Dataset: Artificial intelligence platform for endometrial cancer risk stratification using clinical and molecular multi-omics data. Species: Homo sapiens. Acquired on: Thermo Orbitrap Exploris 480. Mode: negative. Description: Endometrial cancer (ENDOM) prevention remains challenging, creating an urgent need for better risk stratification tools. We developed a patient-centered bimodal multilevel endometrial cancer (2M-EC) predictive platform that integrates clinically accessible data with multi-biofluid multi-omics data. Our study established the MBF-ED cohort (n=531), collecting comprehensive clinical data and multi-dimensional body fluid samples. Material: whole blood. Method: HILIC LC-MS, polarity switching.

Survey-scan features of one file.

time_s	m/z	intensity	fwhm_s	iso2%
491	75.009	8.2e5	6	-
491	78.919	6.8e5	3	-
492	329.030	5.5e6	5	3
492	313.065	3.6e6	3	-
492	215.033	3.1e6	3	-
492	351.012	2.2e6	3	-
492	335.047	1.8e6	3	-
492	357.029	1.0e6	3	-
492	164.012	1.0e6	3	-
492	217.030	9.2e5	3	-
492	116.973	9.2e5	3	-
492	433.015	7.6e5	3	-
492	128.035	7.2e5	19	-
492	92.928	5.8e5	3	-
492	130.087	5.0e5	151	-
492	366.986	4.3e5	5	-
492	373.003	4.2e5	3	-
493	73.030	7.2e5	7	-
493	116.072	6.0e5	11	-
494	74.025	7.7e5	13	-
494	307.151	4.9e5	7	-
495	101.024	4.3e5	5	-
496	80.917	6.5e5	7	-
500	116.072	6.3e5	5	-
500	73.030	6.0e5	8	-
500	78.919	5.7e5	9	-
501	75.009	9.8e5	12	-
503	101.024	4.9e5	5	-
504	215.033	6.9e5	3	-
506	73.030	5.9e5	4	-
510	73.030	6.3e5	4	-
510	116.072	6.0e5	9	-
510	101.024	4.4e5	14	-
514	78.919	6.2e5	3	-
515	73.030	6.5e5	6	-
515	80.917	6.2e5	3	-
516	78.959	3.8e6	9	-
520	272.883	4.5e5	67	-
522	73.030	6.5e5	7	-
522	117.067	6.3e5	9	-
522	143.916	4.8e5	90	-
523	80.917	7.9e5	8	-
524	78.919	7.9e5	10	-
524	75.009	1.2e6	18	-
524	74.025	8.6e5	17	-
524	101.024	4.8e5	8	-
526	80.917	7.8e5	11	-
526	78.959	2.7e6	3	-
527	78.919	7.8e5	3	-
528	103.040	1.9e6	44	-
529	78.959	2.4e6	6	-
529	75.009	1.2e6	7	-
529	101.024	5.3e5	14	-
529	111.009	4.2e5	11	-
530	74.025	8.2e5	5	-
530	73.030	8.0e5	8	-
530	132.086	6.2e5	9	-
531	315.042	1.0e6	31	-
531	283.130	8.8e5	90	-
531	174.041	6.0e5	78	-
531	227.984	4.6e5	13	-
532	342.000	6.0e6	13	-
532	300.005	4.9e6	12	2
532	191.020	2.4e6	72	-
532	133.014	1.4e6	88	-
532	309.171	1.8e6	101	-
532	256.015	7.4e5	13	-
532	147.030	6.1e5	50	-
532	226.976	5.6e5	13	-
532	213.086	4.8e5	9	-
533	179.056	6.7e5	147	-
534	88.040	8.9e5	39	-
534	215.033	6.1e5	3	-
534	78.959	1.9e6	4	-
534	116.072	6.9e5	24	-
535	111.009	4.8e5	12	-
536	73.030	7.2e5	7	-
536	112.052	4.2e5	19	-
541	73.030	6.1e5	8	-
542	101.024	4.3e5	3	-
544	173.104	5.0e6	9	-
544	78.959	1.7e6	11	-
545	255.108	7.8e5	10	-
547	187.120	4.5e5	10	-
547	112.052	4.4e5	9	-
548	328.185	5.5e5	97	-
548	230.076	5.1e5	9	-
548	101.024	4.6e5	34	-
549	117.067	5.1e5	11	-
550	327.182	2.9e6	97	-
550	293.176	7.4e5	102	-
550	236.106	6.0e5	106	-
550	326.197	4.4e5	43	-
550	313.186	6.4e5	9	-
551	227.101	1.0e6	11	-
552	103.040	2.5e6	71	-
552	75.009	1.4e6	20	-
552	161.046	1.2e6	79	-
552	74.025	1.0e6	26	-
552	88.040	7.9e5	6	-
552	90.028	7.1e5	83	-
552	124.040	5.7e5	21	-
552	112.052	5.1e5	39	-
552	134.047	4.8e5	34	-
552	116.072	7.5e5	11	-
552	73.030	6.0e5	6	-
553	141.017	4.5e6	21	-
554	87.009	4.4e5	15	-
554	78.919	4.3e5	11	-
556	73.030	5.9e5	6	-
558	78.919	5.1e5	3	-
559	80.917	6.7e5	9	-
559	75.009	1.3e6	11	-
560	159.114	5.1e5	11	-
561	80.917	6.9e5	4	-
561	121.030	4.5e5	120	-
565	124.041	5.2e5	21	-
567	75.009	1.3e6	5	-
567	73.030	6.1e5	9	-
571	75.009	1.2e6	7	-
572	74.025	1.0e6	11	-
572	80.917	8.5e5	10	-
573	96.970	1.7e6	7	-
574	141.017	3.7e6	59	-
575	116.072	6.3e5	4	-
576	80.917	9.5e5	3	-
577	94.981	5.0e5	19	-
578	78.959	1.1e6	19	-
578	73.030	6.1e5	13	-
578	119.017	4.8e5	24	-
579	74.025	9.9e5	6	-
585	94.981	4.4e5	4	-
587	73.030	6.0e5	5	-
587	116.072	5.9e5	3	-
588	236.953	5.7e5	51	-
588	221.155	4.7e5	103	-
589	882.869	6.1e5	55	-
589	116.072	5.8e5	3	-
589	94.981	4.9e5	5	-
589	78.919	1.1e6	48	-
589	74.025	9.1e5	10	-
590	75.009	1.3e6	17	-
591	166.984	2.5e6	78	-
591	80.917	1.2e6	18	-
591	195.906	1.0e6	50	-
592	194.906	6.2e6	51	-
592	96.970	1.2e6	7	-
592	272.883	1.2e6	44	-
593	73.030	6.2e5	6	-
593	119.017	4.7e5	6	-
593	285.990	3.2e6	50	-
593	116.072	5.3e5	5	-
593	242.000	4.7e5	46	-
593	94.981	4.7e5	3	-
594	75.009	1.1e6	11	-
595	74.025	8.8e5	4	-
596	244.961	4.3e5	58	-
597	232.925	1.5e6	36	-
597	80.917	1.1e6	12	-
597	96.970	9.0e5	8	-
597	117.929	4.5e5	33	-
597	172.958	5.0e6	45	-
597	154.948	2.3e6	46	-
598	196.994	1.9e6	57	-
598	74.025	7.2e5	3	-
598	178.984	5.6e5	46	-
599	173.958	5.4e5	41	-
600	117.929	4.3e5	7	-
601	74.025	7.1e5	6	-
610	80.917	6.7e5	5	-
612	75.009	6.4e5	6	-
614	80.917	6.0e5	16	-
619	89.024	7.6e6	11	-
633	141.017	2.2e6	15	-
642	115.921	5.0e5	13	-
645	115.921	7.1e5	3	-
649	204.971	1.5e6	33	-
649	115.921	1.2e6	5	-
649	246.981	1.1e6	27	-
649	125.929	1.0e6	19	-
649	220.945	9.3e5	36	-
649	262.955	7.5e5	33	9
649	286.974	4.9e5	18	-
651	76.970	6.0e6	5	-
651	300.005	9.9e5	23	-
651	326.909	4.9e5	29	-
652	188.939	5.3e5	52	-
653	285.990	3.0e6	31	-
653	100.934	2.2e6	8	-
653	342.000	1.4e6	24	-
653	80.917	1.1e6	8	-
653	162.960	8.1e5	44	-
653	366.985	6.2e5	16	-
653	383.988	6.1e5	18	-
653	347.003	1.2e6	23	-
653	73.030	8.4e5	61	-
653	228.932	8.2e5	44	-
653	270.943	6.5e5	32	-
653	348.999	5.0e5	22	-
653	242.000	4.7e5	27	-
